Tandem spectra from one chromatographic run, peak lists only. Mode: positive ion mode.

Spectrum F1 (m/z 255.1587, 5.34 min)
+++, over 50%: m/z 183.0664, 184.0756, 198.0913
++, 10 to 50%: m/z 129.0668, 130.0635, 134.9338, 154.0655, 158.0590, 159.0683, 160.0376, 172.0751, 185.0827, 186.0537, 212.1052

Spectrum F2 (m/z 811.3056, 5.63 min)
+++, over 50%: m/z 425.1360
++, 10 to 50%: m/z 426.1385, 427.1334
+, up to 10%: m/z 140.0663, 149.0155, 161.9341, 184.0800, 260.1244, 345.9817, 350.8759, 365.6889, 428.1436, 556.2267, 649.7770

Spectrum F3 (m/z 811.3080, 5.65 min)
+++, over 50%: m/z 425.1357
++, 10 to 50%: m/z 426.1401, 427.1400
+, up to 10%: m/z 80.9754, 86.0929, 148.0173, 184.0704, 188.1201, 191.0570, 208.0365, 383.2130, 386.9030, 409.1622, 746.2602

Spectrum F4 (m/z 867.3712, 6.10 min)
+++, over 50%: m/z 453.1679
++, 10 to 50%: m/z 454.1714, 455.1663
+, up to 10%: m/z 437.1867, 453.7474

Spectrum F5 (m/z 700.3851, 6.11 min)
+++, over 50%: m/z 286.1802
++, 10 to 50%: m/z 184.0728, 287.1832
+, up to 10%: m/z 82.0831, 197.0303, 211.9576, 245.1593, 286.2682, 288.1889, 437.1938, 438.2003, 457.1572, 467.0367, 482.1107

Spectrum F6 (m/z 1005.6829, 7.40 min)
+++, over 50%: m/z 524.3702
++, 10 to 50%: m/z 525.3720, 546.3543
+, up to 10%: m/z 104.1073, 184.0705, 202.9920, 483.3337, 487.2796, 504.3209, 506.3459, 507.3649, 526.3753, 527.7798, 725.5555

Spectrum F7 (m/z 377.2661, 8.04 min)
+++, over 50%: m/z 98.9835, 182.0832
++, 10 to 50%: m/z 134.0966, 154.9408, 162.1010, 165.0910, 175.8636, 176.0799, 183.0991, 184.0688, 195.0927, 267.2060, 317.0511, 339.2115

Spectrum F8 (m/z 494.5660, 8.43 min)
+++, over 50%: m/z 494.5645
++, 10 to 50%: m/z 121.0688, 127.1182, 140.0650, 167.0456, 184.0741, 211.0897, 242.2829, 251.0499, 252.0508, 270.3117, 307.1075, 363.1718, 492.4212

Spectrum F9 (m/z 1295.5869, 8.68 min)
+++, over 50%: m/z 659.2854, 660.2950
++, 10 to 50%: m/z 184.0731, 226.1303, 410.2284, 637.3077, 638.3048, 655.3318, 659.4509, 661.2972, 700.3042, 725.5592, 1295.5835
+, up to 10%: m/z 657.2271

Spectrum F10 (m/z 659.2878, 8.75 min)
+++, over 50%: m/z 659.2868
++, 10 to 50%: m/z 83.0493, 135.1185, 184.0726, 232.0939, 287.2810, 340.1571, 344.2647, 392.2317, 579.4704, 599.0905, 638.3358, 639.3162, 643.4589

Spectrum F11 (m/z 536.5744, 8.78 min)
+++, over 50%: m/z 536.5769
++, 10 to 50%: m/z 93.0643, 95.0830, 104.1053, 121.0972, 145.0479, 149.1295, 173.0961, 184.0714, 265.1401, 284.2952, 317.1078, 366.3576, 397.3714

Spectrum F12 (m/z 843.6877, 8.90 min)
+++, over 50%: m/z 184.0715
++, 10 to 50%: m/z 185.0722, 661.6337
+, up to 10%: m/z 183.9772, 262.2352, 339.2851, 352.3000, 481.4598, 577.5165, 657.5941, 659.5982, 788.6212, 789.5879, 841.7502

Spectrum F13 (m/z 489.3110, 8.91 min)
+++, over 50%: m/z 489.3127
++, 10 to 50%: m/z 201.0428
+, up to 10%: m/z 173.0620, 199.0511, 208.2113, 212.1017, 218.0752, 229.1924, 264.2570, 298.2527, 330.3766, 363.1730, 448.3368, 453.1692

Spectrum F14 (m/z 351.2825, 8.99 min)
+++, over 50%: m/z 184.0728
++, 10 to 50%: m/z 86.0965, 115.0558, 121.0074, 125.0009, 149.0274, 154.1004, 185.0704, 205.1590, 264.2685, 265.2687, 270.2852, 271.1683, 309.1681

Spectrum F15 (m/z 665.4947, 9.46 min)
+++, over 50%: m/z 665.4946
++, 10 to 50%: m/z 83.0872, 179.1368, 311.2912, 313.2590, 327.3265, 353.2313, 495.2580, 521.5020, 551.4025
+, up to 10%: m/z 118.0841, 284.0682, 311.2582, 661.2881

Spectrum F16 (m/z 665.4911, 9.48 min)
+++, over 50%: m/z 665.4911
++, 10 to 50%: m/z 107.0832, 109.0983, 160.0519, 184.0720, 264.2646, 295.1499, 341.2970, 353.2220, 495.2674, 552.3329, 607.3971, 662.5303, 663.4591

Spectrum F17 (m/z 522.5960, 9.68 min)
+++, over 50%: m/z 522.5969
+, up to 10%: m/z 104.1054, 181.1569, 270.3145, 271.3210, 282.6902, 336.7814, 381.3205, 424.6705, 458.4109, 463.2415, 510.2333, 519.4572, 520.5797

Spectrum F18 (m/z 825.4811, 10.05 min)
+++, over 50%: m/z 184.0729, 305.9842
++, 10 to 50%: m/z 99.0571, 184.1120, 206.0552, 288.1934, 306.0251, 314.2211, 543.5173, 639.5034, 764.5256, 767.5701, 768.7106, 825.4894

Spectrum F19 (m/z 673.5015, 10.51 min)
+++, over 50%: m/z 673.4986
++, 10 to 50%: m/z 279.2316, 319.2462, 335.2144, 336.2285, 353.2782, 586.5403
+, up to 10%: m/z 139.0893, 164.0100, 297.1419, 333.1933, 391.3148, 411.2476, 563.3958

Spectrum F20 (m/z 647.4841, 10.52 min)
+++, over 50%: m/z 647.4835
++, 10 to 50%: m/z 88.0444, 90.9764, 104.0709, 124.0903, 125.1092, 184.0770, 264.2689, 335.2121, 556.4567, 599.5380, 627.3690, 643.5242, 645.4785

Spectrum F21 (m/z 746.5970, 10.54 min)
+++, over 50%: m/z 184.0730, 603.5328, 605.5430
++, 10 to 50%: m/z 123.1202, 124.0811, 153.1233, 186.0942, 600.5061, 601.4991, 604.5427, 606.5443, 635.1945, 705.4763, 743.5460

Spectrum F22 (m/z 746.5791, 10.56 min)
+++, over 50%: m/z 184.0745
++, 10 to 50%: m/z 166.0306, 602.5190, 603.5320, 604.5413, 604.7552, 605.5509, 606.5500
+, up to 10%: m/z 113.1370, 247.1247, 265.2473, 423.2916, 617.5124, 618.5140

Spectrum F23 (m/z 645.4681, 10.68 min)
+++, over 50%: m/z 645.4658
++, 10 to 50%: m/z 135.1162, 214.1451, 258.2396, 265.2667, 293.2077, 299.7761, 333.2090, 389.2382, 407.2265, 556.3117, 596.8885, 643.4489, 643.5239

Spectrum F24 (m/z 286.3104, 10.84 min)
+++, over 50%: m/z 175.0601, 186.0555
++, 10 to 50%: m/z 83.0494, 122.0618, 133.0573, 146.0612, 147.0640, 187.0585, 188.0698, 202.0828, 228.1557, 284.3271
+, up to 10%: m/z 119.0762, 186.0268

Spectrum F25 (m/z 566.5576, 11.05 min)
+++, over 50%: m/z 264.2677, 282.2798
++, 10 to 50%: m/z 150.0973, 231.8243, 252.2652, 253.2712, 261.9646, 283.2799, 300.3094, 309.3283, 310.3085, 311.3083, 397.1837, 564.6024

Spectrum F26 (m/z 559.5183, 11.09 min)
+++, over 50%: m/z 559.5214
++, 10 to 50%: m/z 133.1042, 143.0702, 148.1167, 162.0531, 280.2491, 283.2589, 283.2923, 408.1055, 417.3624, 418.3450, 549.3290, 557.5758, 557.6143

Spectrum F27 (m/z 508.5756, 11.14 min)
+++, over 50%: m/z 508.5727
+, up to 10%: m/z 133.0896, 135.1130, 166.0878, 187.0899, 243.2934, 256.2630, 256.2946, 268.2975, 271.3113, 284.2941, 308.3308, 492.5584, 503.5719

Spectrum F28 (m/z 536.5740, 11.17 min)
+++, over 50%: m/z 536.5760
++, 10 to 50%: m/z 282.2761, 283.2801, 284.2915, 309.2648
+, up to 10%: m/z 133.0345, 169.1478, 239.2392, 254.2761, 269.2752, 272.2945, 300.2966, 370.3163, 441.2787

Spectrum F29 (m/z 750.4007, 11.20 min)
+++, over 50%: m/z 709.3815, 711.3782, 712.3813
++, 10 to 50%: m/z 83.0834, 101.0688, 174.1800, 184.0726, 251.0979, 341.3557, 469.2621, 710.3745, 713.3757, 747.4866, 748.6310

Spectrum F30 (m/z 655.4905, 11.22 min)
+++, over 50%: m/z 655.4890
++, 10 to 50%: m/z 194.1607, 243.2176, 275.9855, 288.2046, 297.2719, 319.2285, 339.2847, 340.2961, 521.2979, 588.5330, 604.6053, 651.9066, 653.5322

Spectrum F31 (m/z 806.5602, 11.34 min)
+++, over 50%: m/z 184.0732
++, 10 to 50%: m/z 86.0962, 97.0698, 146.9822, 151.9336, 185.0754, 489.0106, 537.3709, 605.5521, 623.4991, 625.5219, 745.4696, 803.5953, 806.5632

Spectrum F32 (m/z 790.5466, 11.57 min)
+++, over 50%: m/z 184.0743
++, 10 to 50%: m/z 107.0824, 124.9992, 145.9988, 164.0098, 167.9810, 185.0722, 302.7039, 558.5402, 605.5640, 649.5192, 650.5272, 788.5261, 790.5481

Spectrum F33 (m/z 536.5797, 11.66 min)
+++, over 50%: m/z 536.5797
++, 10 to 50%: m/z 82.0673, 99.1129, 173.2125, 190.0202, 214.8918, 242.2527, 281.2937, 282.2787, 284.2930, 299.0679, 385.0470, 482.5191, 502.5160

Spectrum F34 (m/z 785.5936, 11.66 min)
+++, over 50%: m/z 184.0728
++, 10 to 50%: m/z 146.9796, 165.0999, 184.0243, 185.0734, 206.8985, 542.4927, 599.5050, 645.5587, 723.5064, 725.5747, 781.5732, 782.5923, 785.5845

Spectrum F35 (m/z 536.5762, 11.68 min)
+++, over 50%: m/z 282.2789, 536.5743
++, 10 to 50%: m/z 152.0052, 167.0583, 262.2519, 262.2862, 281.0844, 281.2945, 282.3089, 283.2796, 284.2900, 285.2960, 299.3064, 518.3242

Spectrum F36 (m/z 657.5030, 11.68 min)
+++, over 50%: m/z 657.5074
++, 10 to 50%: m/z 109.1005, 133.0833, 151.0117, 162.0502, 266.1280, 317.1924, 319.2258, 339.2881, 356.2729, 360.2386, 653.6887, 655.4457, 655.4849

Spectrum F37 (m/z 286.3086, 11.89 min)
+++, over 50%: m/z 175.0618
++, 10 to 50%: m/z 132.0740, 133.0467, 146.0591, 147.0668, 159.0705, 174.0549, 174.0808, 185.1058, 186.0541, 187.0583, 188.0712, 189.0724, 197.1023

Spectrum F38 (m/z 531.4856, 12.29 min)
+++, over 50%: m/z 531.4818
++, 10 to 50%: m/z 162.0504, 163.0058, 184.8787, 188.9553, 241.0333, 257.0619, 278.0534, 313.0746, 421.2688, 444.4814, 495.1201, 528.5566, 529.5629

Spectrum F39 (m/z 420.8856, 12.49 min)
+++, over 50%: m/z 136.0907, 146.9818, 151.8242, 158.9660, 176.0584, 210.0169, 216.9226, 228.9580, 233.1096, 254.2080, 256.1673, 305.3777, 321.1467, 378.1855

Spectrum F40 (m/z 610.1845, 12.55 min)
+++, over 50%: m/z 355.0717
++, 10 to 50%: m/z 147.0643, 167.0575, 221.0831, 239.0929, 266.9975, 281.0533, 285.0098, 299.0614, 356.0698, 357.0633, 400.9868, 415.0372, 419.9930

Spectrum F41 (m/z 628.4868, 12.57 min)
+++, over 50%: m/z 560.5009
++, 10 to 50%: m/z 124.0905, 321.2379, 561.5071
+, up to 10%: m/z 95.0869, 101.0710, 123.0960, 218.9214, 245.2332, 283.3152, 338.3405, 562.4986, 601.5296, 626.5718

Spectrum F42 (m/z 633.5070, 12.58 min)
+++, over 50%: m/z 633.5110
++, 10 to 50%: m/z 90.9743, 95.0849, 105.0363, 109.1027, 158.9627, 162.0477, 263.1724, 321.2450, 337.2696, 383.1311, 563.5162, 585.5241, 631.6085

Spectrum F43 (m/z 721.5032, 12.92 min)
+++, over 50%: m/z 685.4312
++, 10 to 50%: m/z 94.0773, 97.9731, 178.0498, 268.1773, 495.2639, 551.3257, 577.5046, 578.5242, 591.4947, 609.4171, 666.4747, 686.4406, 721.5087

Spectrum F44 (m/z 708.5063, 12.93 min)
+++, over 50%: m/z 495.2605, 551.3252, 607.3889, 608.3903, 663.4499
++, 10 to 50%: m/z 184.0715, 431.2026, 439.2038, 495.3228, 496.2636, 497.2707, 552.3273, 609.4017, 664.4562

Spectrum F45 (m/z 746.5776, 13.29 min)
+++, over 50%: m/z 184.0726
++, 10 to 50%: m/z 95.0837, 123.1136, 185.0764, 602.5157, 603.5300, 604.5359, 605.5421, 606.5537
+, up to 10%: m/z 265.2507, 308.2951, 482.3264, 601.5235, 607.5408

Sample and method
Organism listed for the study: Homo sapiens
MS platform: maXis
Preparation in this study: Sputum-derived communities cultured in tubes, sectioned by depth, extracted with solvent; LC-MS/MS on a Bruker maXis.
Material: sputum culture section
Study: 3D WinCF Tubes
Tags: cystic fibrosis
